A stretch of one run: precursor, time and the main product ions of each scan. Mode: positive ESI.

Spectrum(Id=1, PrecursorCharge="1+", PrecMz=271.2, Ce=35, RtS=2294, peaks=[(271.0,100),(252.3,67),(147.2,54),(260.0,40),(227.7,28),(229.9,28),(183.3,23),(253.2,19),(126.9,18),(230.7,16)])

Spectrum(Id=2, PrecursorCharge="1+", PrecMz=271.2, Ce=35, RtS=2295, peaks=[(271.2,100),(252.1,23),(253.1,18),(147.5,13),(239.9,12),(254.0,11),(230.1,10),(250.6,9),(238.1,8),(198.9,8)])

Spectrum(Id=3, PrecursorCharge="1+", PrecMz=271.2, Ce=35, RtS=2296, peaks=[(253.0,100),(271.2,63),(230.0,33),(229.2,32),(250.3,28),(148.3,24),(155.2,24),(211.1,19),(85.0,18),(101.1,17)])

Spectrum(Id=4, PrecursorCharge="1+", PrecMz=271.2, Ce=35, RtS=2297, peaks=[(271.3,100),(253.4,54),(230.9,44),(171.1,35),(126.9,34),(250.8,33),(227.1,32),(163.2,30),(109.0,28),(229.5,25)])

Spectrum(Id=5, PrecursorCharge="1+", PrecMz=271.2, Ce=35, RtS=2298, peaks=[(271.4,100),(253.2,26),(211.1,25),(139.1,19),(229.4,19),(234.9,18),(224.4,17),(230.1,17),(212.2,16),(189.3,16)])

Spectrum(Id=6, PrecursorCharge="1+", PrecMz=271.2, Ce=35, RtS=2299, peaks=[(271.3,100),(124.2,46),(173.7,32),(254.1,31),(175.5,28),(252.3,23),(215.4,23),(208.7,23),(249.0,21),(229.0,20)])

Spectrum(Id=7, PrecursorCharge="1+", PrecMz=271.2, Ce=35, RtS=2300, peaks=[(271.2,100),(147.1,30),(222.0,26),(253.2,18),(135.0,17),(139.0,16),(250.4,14),(214.3,13),(229.0,13),(172.8,12)])

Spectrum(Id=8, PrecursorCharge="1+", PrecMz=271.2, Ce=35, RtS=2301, peaks=[(271.3,100),(230.1,32),(229.1,17),(253.6,16),(252.7,16),(256.5,14),(174.8,12),(211.1,10),(231.1,9),(199.1,8)])

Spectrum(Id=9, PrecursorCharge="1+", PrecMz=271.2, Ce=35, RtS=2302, peaks=[(271.2,100),(253.2,56),(230.0,43),(254.2,36),(236.5,16),(242.1,14),(226.2,11),(234.6,10),(225.1,10),(149.2,9)])

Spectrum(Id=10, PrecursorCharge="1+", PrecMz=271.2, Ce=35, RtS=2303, peaks=[(271.0,100),(229.1,24),(215.3,22),(209.5,21),(183.1,21),(230.1,20),(161.1,19),(253.1,15),(197.2,15),(189.2,14)])

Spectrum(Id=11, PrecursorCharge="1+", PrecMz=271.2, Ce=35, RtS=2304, peaks=[(271.3,100),(230.1,44),(147.2,29),(124.0,28),(248.3,17),(215.1,16),(130.1,16),(88.0,15),(223.9,13),(212.2,13)])

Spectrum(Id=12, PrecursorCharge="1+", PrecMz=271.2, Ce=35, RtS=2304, peaks=[(271.3,100),(254.1,35),(229.2,32),(173.1,29),(225.2,27),(201.2,19),(259.5,16),(230.1,15),(189.2,14),(253.2,14)])

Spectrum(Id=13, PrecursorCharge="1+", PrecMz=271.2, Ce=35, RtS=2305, peaks=[(253.1,100),(254.1,88),(271.2,85),(250.6,49),(249.9,48),(229.9,39),(245.5,37),(147.1,31),(148.1,27),(125.0,26)])

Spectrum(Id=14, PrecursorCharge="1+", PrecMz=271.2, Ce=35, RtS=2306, peaks=[(271.3,100),(230.0,77),(251.3,71),(253.2,32),(225.1,25),(234.2,23),(175.3,23),(230.9,22),(264.1,22),(210.9,21)])

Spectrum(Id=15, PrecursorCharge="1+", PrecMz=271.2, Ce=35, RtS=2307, peaks=[(271.3,100),(253.2,56),(229.7,52),(254.1,30),(230.6,28),(169.3,20),(157.3,19),(161.2,18),(84.1,14),(250.5,13)])

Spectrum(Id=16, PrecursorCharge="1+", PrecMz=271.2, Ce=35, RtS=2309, peaks=[(271.1,100),(251.1,28),(252.1,21),(246.9,19),(197.2,19),(230.3,19),(253.2,16),(171.3,15),(169.4,13),(149.1,13)])

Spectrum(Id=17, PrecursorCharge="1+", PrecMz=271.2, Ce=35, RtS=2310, peaks=[(271.3,100),(229.8,95),(258.1,38),(231.1,37),(213.4,29),(155.3,24),(253.2,23),(240.0,16),(198.2,16),(235.2,14)])

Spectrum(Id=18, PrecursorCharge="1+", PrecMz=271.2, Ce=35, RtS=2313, peaks=[(271.3,100),(229.1,44),(121.1,25),(95.2,23),(253.4,22),(173.3,21),(171.3,20),(227.3,20),(178.2,19),(247.8,17)])

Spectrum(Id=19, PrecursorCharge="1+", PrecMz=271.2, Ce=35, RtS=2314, peaks=[(271.2,100),(148.2,74),(201.3,40),(229.9,40),(177.1,29),(252.1,29),(253.5,29),(211.2,25),(229.1,25),(216.3,25)])

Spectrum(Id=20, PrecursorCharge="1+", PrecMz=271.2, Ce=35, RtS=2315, peaks=[(271.3,100),(230.2,27),(200.3,22),(211.0,21),(147.1,20),(254.3,20),(231.0,19),(253.0,16),(119.2,14),(227.1,10)])

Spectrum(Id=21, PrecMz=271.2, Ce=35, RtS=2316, peaks=[(271.3,100),(253.1,19),(215.1,16),(230.2,13),(251.2,11),(213.1,11),(255.0,9),(171.3,8),(229.2,8),(131.1,7)])

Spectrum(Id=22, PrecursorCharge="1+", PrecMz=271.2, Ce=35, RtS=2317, peaks=[(230.2,100),(253.3,85),(271.3,75),(162.0,65),(147.2,50),(159.4,33),(171.2,24),(236.9,23),(254.0,22),(189.3,21)])

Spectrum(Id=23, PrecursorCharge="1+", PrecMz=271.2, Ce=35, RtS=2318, peaks=[(271.5,100),(253.3,71),(250.2,55),(155.2,36),(177.4,29),(254.4,28),(255.2,25),(160.9,22),(229.0,22),(225.4,18)])

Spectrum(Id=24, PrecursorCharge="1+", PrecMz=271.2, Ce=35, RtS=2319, peaks=[(271.1,100),(252.5,30),(229.9,30),(253.4,24),(243.4,17),(130.1,16),(143.5,16),(196.8,14),(189.3,13),(228.8,12)])

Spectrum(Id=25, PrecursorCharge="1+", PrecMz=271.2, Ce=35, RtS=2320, peaks=[(271.3,100),(255.8,99),(216.5,75),(252.9,70),(250.3,67),(254.5,34),(229.1,33),(231.1,27),(243.3,26),(215.1,24)])

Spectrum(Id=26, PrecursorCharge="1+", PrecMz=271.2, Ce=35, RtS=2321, peaks=[(271.2,100),(231.0,32),(253.3,31),(215.2,14),(226.3,11),(179.0,10),(235.2,9),(254.2,8),(157.9,6),(195.2,5)])

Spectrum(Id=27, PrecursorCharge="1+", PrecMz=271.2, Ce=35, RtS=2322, peaks=[(250.6,100),(271.1,67),(169.1,66),(214.4,46),(253.2,46),(230.4,40),(220.9,39),(84.9,38),(195.1,36),(256.5,26)])

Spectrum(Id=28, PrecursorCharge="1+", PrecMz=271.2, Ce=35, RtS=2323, peaks=[(253.1,100),(271.1,86),(252.2,47),(247.7,47),(147.2,44),(229.2,44),(175.2,33),(229.9,27),(217.0,18),(169.2,11)])

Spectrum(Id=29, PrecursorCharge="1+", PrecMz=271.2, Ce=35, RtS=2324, peaks=[(271.3,100),(251.4,88),(231.1,40),(226.2,29),(243.4,27),(253.4,25),(148.0,24),(145.2,22),(228.6,20),(146.8,20)])

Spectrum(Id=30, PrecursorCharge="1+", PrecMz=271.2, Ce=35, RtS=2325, peaks=[(214.9,100),(230.3,93),(229.3,47),(271.2,45),(248.4,36),(147.1,34),(211.9,34),(249.8,32),(226.2,31),(253.1,31)])

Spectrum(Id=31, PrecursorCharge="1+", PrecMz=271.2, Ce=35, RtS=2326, peaks=[(271.2,100),(253.0,69),(225.1,69),(230.2,66),(216.1,51),(157.1,48),(231.0,45),(183.1,37),(217.2,21),(197.8,17)])

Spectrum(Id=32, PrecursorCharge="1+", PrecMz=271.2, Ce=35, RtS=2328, peaks=[(271.3,100),(230.3,43),(225.5,22),(253.0,21),(235.1,12),(226.2,12),(213.2,9),(194.0,9),(131.1,8),(184.0,6)])

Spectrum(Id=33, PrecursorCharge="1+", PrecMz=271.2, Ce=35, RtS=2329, peaks=[(271.3,100),(230.0,28),(251.1,26),(229.0,16),(231.4,16),(236.9,14),(247.0,12),(257.3,11),(147.1,10),(163.5,10)])

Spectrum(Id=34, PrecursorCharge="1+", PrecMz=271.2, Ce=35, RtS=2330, peaks=[(271.3,100),(253.1,69),(229.4,59),(250.4,39),(252.1,37),(180.0,36),(121.1,36),(212.1,30),(124.2,24),(173.2,23)])

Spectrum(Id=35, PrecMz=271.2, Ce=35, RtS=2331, peaks=[(229.2,100),(271.2,88),(255.1,51),(253.3,50),(231.0,37),(230.2,34),(127.5,23),(175.3,21),(187.0,20),(213.3,18)])

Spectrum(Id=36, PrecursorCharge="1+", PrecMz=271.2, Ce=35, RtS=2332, peaks=[(271.3,100),(253.3,44),(254.3,31),(225.1,26),(230.0,17),(201.2,15),(231.2,10),(224.4,9),(243.3,8),(240.0,7)])

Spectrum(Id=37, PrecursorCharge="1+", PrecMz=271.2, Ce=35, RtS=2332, peaks=[(271.4,100),(253.2,33),(229.8,27),(254.2,23),(213.0,23),(215.8,20),(190.3,19),(225.1,18),(147.0,16),(210.1,16)])

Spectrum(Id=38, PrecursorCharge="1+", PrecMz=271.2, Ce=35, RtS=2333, peaks=[(271.3,100),(230.2,53),(253.2,44),(211.2,30),(231.0,27),(148.2,18),(175.3,16),(243.1,16),(187.3,12),(84.8,12)])

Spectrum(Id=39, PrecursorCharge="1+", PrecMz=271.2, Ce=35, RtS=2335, peaks=[(271.2,100),(253.3,52),(254.3,33),(155.2,32),(199.0,30),(133.3,28),(228.2,28),(251.6,20),(227.1,17),(211.0,16)])

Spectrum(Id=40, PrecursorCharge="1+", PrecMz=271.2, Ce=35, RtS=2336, peaks=[(271.1,100),(253.1,71),(229.9,39),(213.2,33),(254.3,25),(147.2,24),(227.9,20),(203.3,15),(196.4,13),(255.1,12)])

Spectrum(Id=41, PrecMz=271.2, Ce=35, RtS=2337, peaks=[(271.3,100),(253.1,49),(254.4,37),(214.2,36),(229.0,34),(209.2,23),(210.9,17),(144.0,14),(230.2,12),(201.2,12)])

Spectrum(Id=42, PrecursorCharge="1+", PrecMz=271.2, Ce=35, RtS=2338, peaks=[(271.3,100),(253.2,49),(225.1,28),(231.1,26),(254.2,25),(145.2,22),(211.0,17),(229.3,15),(239.3,15),(160.9,10)])

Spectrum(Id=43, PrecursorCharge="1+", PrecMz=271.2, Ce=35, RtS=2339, peaks=[(271.3,100),(230.2,48),(147.1,42),(226.1,27),(225.1,24),(213.1,18),(255.2,17),(240.6,16),(175.3,16),(131.1,15)])

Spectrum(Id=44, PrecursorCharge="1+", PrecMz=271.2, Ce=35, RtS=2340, peaks=[(253.2,100),(264.0,60),(231.2,55),(271.1,49),(252.4,34),(230.1,26),(255.5,24),(223.9,24),(161.0,23),(243.2,21)])

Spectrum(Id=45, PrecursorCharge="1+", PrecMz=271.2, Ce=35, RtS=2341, peaks=[(271.3,100),(253.1,27),(243.3,18),(175.1,13),(225.1,13),(253.9,12),(230.1,12),(235.0,12),(251.7,11),(184.6,10)])

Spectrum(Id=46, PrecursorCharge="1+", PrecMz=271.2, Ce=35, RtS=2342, peaks=[(271.1,100),(210.1,36),(253.3,26),(252.1,25),(127.3,22),(225.9,17),(229.2,17),(124.3,16),(254.6,13),(150.5,13)])

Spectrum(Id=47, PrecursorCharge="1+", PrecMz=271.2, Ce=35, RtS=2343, peaks=[(271.2,100),(230.2,35),(147.1,29),(197.7,28),(227.2,27),(211.4,24),(163.3,16),(253.3,16),(251.7,13),(159.2,13)])

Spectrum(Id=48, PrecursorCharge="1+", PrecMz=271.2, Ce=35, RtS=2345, peaks=[(253.1,100),(254.1,62),(230.2,31),(271.3,31),(201.3,28),(149.2,15),(124.1,13),(224.8,13),(250.2,12),(173.0,12)])

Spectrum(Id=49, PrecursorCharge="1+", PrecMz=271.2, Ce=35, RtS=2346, peaks=[(271.3,100),(137.1,46),(228.3,39),(253.3,39),(241.9,36),(131.2,22),(259.3,21),(178.3,19),(202.2,19),(214.9,17)])

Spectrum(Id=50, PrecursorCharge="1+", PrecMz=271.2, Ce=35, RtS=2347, peaks=[(253.2,100),(271.3,92),(209.1,20),(185.2,19),(229.2,18),(147.1,13),(164.2,13),(225.2,13),(250.3,11),(198.4,11)])

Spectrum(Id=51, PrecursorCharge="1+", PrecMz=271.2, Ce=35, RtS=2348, peaks=[(271.2,100),(254.1,32),(230.2,23),(147.1,22),(256.4,21),(253.0,21),(252.2,20),(225.0,17),(92.0,14),(157.4,13)])

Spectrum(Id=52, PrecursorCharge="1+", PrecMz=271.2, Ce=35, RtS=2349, peaks=[(271.3,100),(253.0,62),(230.1,32),(211.3,13),(256.2,12),(229.1,11),(235.2,11),(227.6,10),(163.0,9),(230.9,8)])

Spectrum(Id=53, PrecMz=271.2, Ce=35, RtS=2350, peaks=[(271.2,100),(229.9,34),(250.7,33),(229.1,28),(231.4,20),(253.2,14),(226.0,12),(175.4,11),(210.3,10),(147.2,9)])

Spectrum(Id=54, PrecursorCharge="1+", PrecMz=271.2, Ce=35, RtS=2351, peaks=[(271.2,100),(253.3,26),(230.3,18),(229.2,14),(227.3,13),(201.0,12),(183.2,10),(244.2,10),(124.3,8),(101.9,7)])

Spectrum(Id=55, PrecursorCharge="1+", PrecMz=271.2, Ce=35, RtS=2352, peaks=[(271.3,100),(229.3,67),(253.3,64),(250.3,41),(261.6,33),(231.1,24),(225.3,20),(215.2,16),(208.5,16),(211.3,16)])

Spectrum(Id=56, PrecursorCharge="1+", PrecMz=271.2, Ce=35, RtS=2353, peaks=[(271.3,100),(253.0,26),(254.0,26),(230.0,25),(211.1,24),(258.4,21),(224.9,20),(209.7,11),(234.5,10),(239.2,10)])

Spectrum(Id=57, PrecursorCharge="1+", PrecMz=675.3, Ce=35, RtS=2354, peaks=[(644.3,100),(657.2,82),(645.3,63),(658.3,49),(643.3,36),(646.2,14),(616.3,9),(557.2,5)])

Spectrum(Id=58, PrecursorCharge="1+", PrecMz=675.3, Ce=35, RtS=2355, peaks=[(644.3,100),(657.3,87),(645.3,64),(658.3,44),(643.3,39),(646.3,13),(616.1,10),(617.3,5),(659.3,5)])

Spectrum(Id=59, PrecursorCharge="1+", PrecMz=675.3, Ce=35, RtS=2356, peaks=[(644.2,100),(657.3,88),(645.2,63),(658.3,45),(643.3,36),(646.2,11),(616.3,10),(617.3,6),(557.3,5)])

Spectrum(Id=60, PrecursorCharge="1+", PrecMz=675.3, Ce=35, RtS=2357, peaks=[(644.2,100),(657.3,88),(645.2,66),(658.2,49),(643.3,37),(646.2,17),(616.3,9),(557.2,5),(617.3,5),(659.3,4)])

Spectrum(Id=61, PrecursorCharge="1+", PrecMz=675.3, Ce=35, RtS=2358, peaks=[(644.3,100),(657.3,93),(645.2,66),(658.3,45),(643.3,33),(646.3,13),(616.3,8),(557.2,4),(617.2,4)])

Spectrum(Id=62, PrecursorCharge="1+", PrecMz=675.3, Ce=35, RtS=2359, peaks=[(644.3,100),(657.3,88),(645.3,66),(658.3,46),(643.3,38),(646.2,14),(616.2,13),(557.2,6),(617.3,5),(659.3,4)])

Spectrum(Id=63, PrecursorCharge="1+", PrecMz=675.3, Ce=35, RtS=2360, peaks=[(644.3,100),(657.2,93),(645.3,69),(658.3,55),(643.3,37),(646.3,15),(616.3,10),(617.3,6)])

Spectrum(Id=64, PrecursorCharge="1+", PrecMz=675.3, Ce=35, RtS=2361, peaks=[(644.3,100),(657.3,97),(645.2,69),(658.2,53),(643.4,52),(646.2,15),(616.3,11),(557.3,6),(617.3,5),(659.3,4)])

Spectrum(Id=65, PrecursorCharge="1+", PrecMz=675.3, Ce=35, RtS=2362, peaks=[(644.2,100),(657.3,83),(645.3,57),(658.3,42),(643.2,38),(646.2,13),(616.2,8),(617.3,5),(659.3,5),(557.2,5)])

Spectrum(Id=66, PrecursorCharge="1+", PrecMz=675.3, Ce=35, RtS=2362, peaks=[(644.3,100),(657.2,84),(645.2,62),(658.3,47),(643.2,38),(646.2,14),(616.3,10),(617.3,6),(557.2,4)])

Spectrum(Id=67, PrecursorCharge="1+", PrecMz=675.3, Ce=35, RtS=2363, peaks=[(644.2,100),(657.3,86),(645.2,67),(658.3,47),(643.3,39),(646.3,13),(616.3,9),(497.3,6),(557.2,5),(659.3,4)])

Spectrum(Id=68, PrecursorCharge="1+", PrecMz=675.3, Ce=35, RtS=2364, peaks=[(644.2,100),(657.3,90),(645.2,64),(658.3,45),(643.3,41),(646.2,15),(616.3,10),(659.3,7),(557.3,5),(617.4,4)])

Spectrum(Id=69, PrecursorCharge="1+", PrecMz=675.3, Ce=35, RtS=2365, peaks=[(644.3,100),(657.3,90),(645.3,64),(658.3,50),(643.3,41),(646.2,12),(616.2,9),(557.2,8),(497.2,4),(617.3,4)])

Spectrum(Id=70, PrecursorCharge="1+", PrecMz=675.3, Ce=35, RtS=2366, peaks=[(644.3,100),(657.3,85),(645.3,65),(658.3,52),(643.3,46),(646.3,13),(616.2,9),(557.2,7),(511.3,6),(617.2,6)])

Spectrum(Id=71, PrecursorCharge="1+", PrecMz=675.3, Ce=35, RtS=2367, peaks=[(644.2,100),(657.3,90),(645.3,57),(643.2,46),(658.3,39),(646.4,13),(511.3,13),(616.2,12),(659.3,6),(497.2,6)])

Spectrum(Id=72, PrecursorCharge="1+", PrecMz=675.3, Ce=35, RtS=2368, peaks=[(644.3,100),(657.3,91),(645.3,60),(643.3,51),(658.3,50),(511.4,23),(646.3,12),(616.2,12),(557.3,7),(497.2,7)])

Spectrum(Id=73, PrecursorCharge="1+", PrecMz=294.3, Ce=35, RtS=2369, peaks=[(249.1,100),(250.2,7)])

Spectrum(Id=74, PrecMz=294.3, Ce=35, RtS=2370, peaks=[(249.1,100),(250.1,11)])

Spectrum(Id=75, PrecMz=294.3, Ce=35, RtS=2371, peaks=[(249.1,100),(250.1,7)])

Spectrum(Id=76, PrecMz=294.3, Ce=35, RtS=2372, peaks=[(249.1,100),(250.2,9)])

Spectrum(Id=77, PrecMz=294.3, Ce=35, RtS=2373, peaks=[(249.0,100),(250.1,11)])

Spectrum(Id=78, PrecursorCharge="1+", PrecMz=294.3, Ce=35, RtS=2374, peaks=[(249.0,100),(250.1,8)])

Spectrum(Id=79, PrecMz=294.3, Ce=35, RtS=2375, peaks=[(249.1,100),(250.0,11)])

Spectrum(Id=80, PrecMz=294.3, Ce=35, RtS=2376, peaks=[(249.0,100),(250.2,10)])

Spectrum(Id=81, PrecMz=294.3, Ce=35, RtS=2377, peaks=[(249.0,100),(250.1,10)])

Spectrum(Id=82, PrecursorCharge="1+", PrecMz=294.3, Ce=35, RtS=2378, peaks=[(249.1,100),(250.1,9)])

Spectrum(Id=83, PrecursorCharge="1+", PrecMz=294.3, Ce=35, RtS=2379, peaks=[(249.0,100),(250.1,8)])

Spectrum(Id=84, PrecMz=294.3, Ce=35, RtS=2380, peaks=[(249.1,100),(250.2,9)])

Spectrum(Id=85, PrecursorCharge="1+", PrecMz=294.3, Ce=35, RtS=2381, peaks=[(249.1,100),(250.1,8)])

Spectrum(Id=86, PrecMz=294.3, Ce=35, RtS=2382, peaks=[(249.1,100),(250.2,10)])

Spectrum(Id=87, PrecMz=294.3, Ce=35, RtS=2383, peaks=[(249.0,100),(250.1,8)])

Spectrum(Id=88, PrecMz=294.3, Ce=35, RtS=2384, peaks=[(249.1,100),(250.1,9)])

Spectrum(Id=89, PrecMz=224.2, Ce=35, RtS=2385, peaks=[(207.0,100),(149.1,6)])

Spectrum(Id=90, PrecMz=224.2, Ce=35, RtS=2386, peaks=[(207.1,100),(149.0,6)])

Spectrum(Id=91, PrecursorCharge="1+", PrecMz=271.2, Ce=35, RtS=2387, peaks=[(271.3,100),(228.2,87),(253.3,32),(175.1,17),(177.0,14),(127.0,11),(213.5,7),(189.2,6),(109.0,5),(254.0,5)])

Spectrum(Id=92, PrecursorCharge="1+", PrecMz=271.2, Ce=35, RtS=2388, peaks=[(271.3,100),(189.3,49),(227.5,34),(254.4,25),(253.2,21),(251.2,17),(231.0,16),(148.1,14),(259.9,13),(123.3,12)])

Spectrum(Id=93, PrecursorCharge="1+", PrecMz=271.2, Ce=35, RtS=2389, peaks=[(271.3,100),(227.2,49),(229.6,49),(226.0,32),(228.2,29),(179.1,29),(230.6,28),(211.1,14),(151.3,13),(197.3,12)])

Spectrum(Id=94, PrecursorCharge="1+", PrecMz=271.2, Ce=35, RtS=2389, peaks=[(271.1,100),(227.1,38),(228.2,29),(244.3,15),(253.4,15),(196.9,15),(231.0,13),(242.9,10),(155.2,9),(147.1,9)])

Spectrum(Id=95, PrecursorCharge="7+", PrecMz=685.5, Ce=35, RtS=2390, peaks=[(573.4,100),(429.0,14),(341.0,5),(667.2,5),(317.3,5),(638.5,4)])

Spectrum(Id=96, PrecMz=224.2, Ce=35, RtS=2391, peaks=[(207.0,100),(149.0,4)])

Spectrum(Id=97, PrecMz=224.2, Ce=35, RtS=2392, peaks=[(207.0,100),(149.0,5)])

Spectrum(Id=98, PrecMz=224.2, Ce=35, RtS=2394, peaks=[(207.1,100)])

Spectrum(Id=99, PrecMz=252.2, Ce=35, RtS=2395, peaks=[(207.1,100),(175.2,10),(208.1,10)])

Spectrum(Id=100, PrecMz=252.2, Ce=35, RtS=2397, peaks=[(207.0,100),(208.1,11),(175.1,9),(173.0,5),(174.1,4)])

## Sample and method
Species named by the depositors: Arabidopsis thaliana
Instrument: LTQ-FT (Thermo Fisher Scientific)
Run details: tissue: culture cell; ecotype: T87; organism: Arabidopsis thaliana
Data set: Arabidopsis thaliana T87 culture cell metabolite analysis
Repository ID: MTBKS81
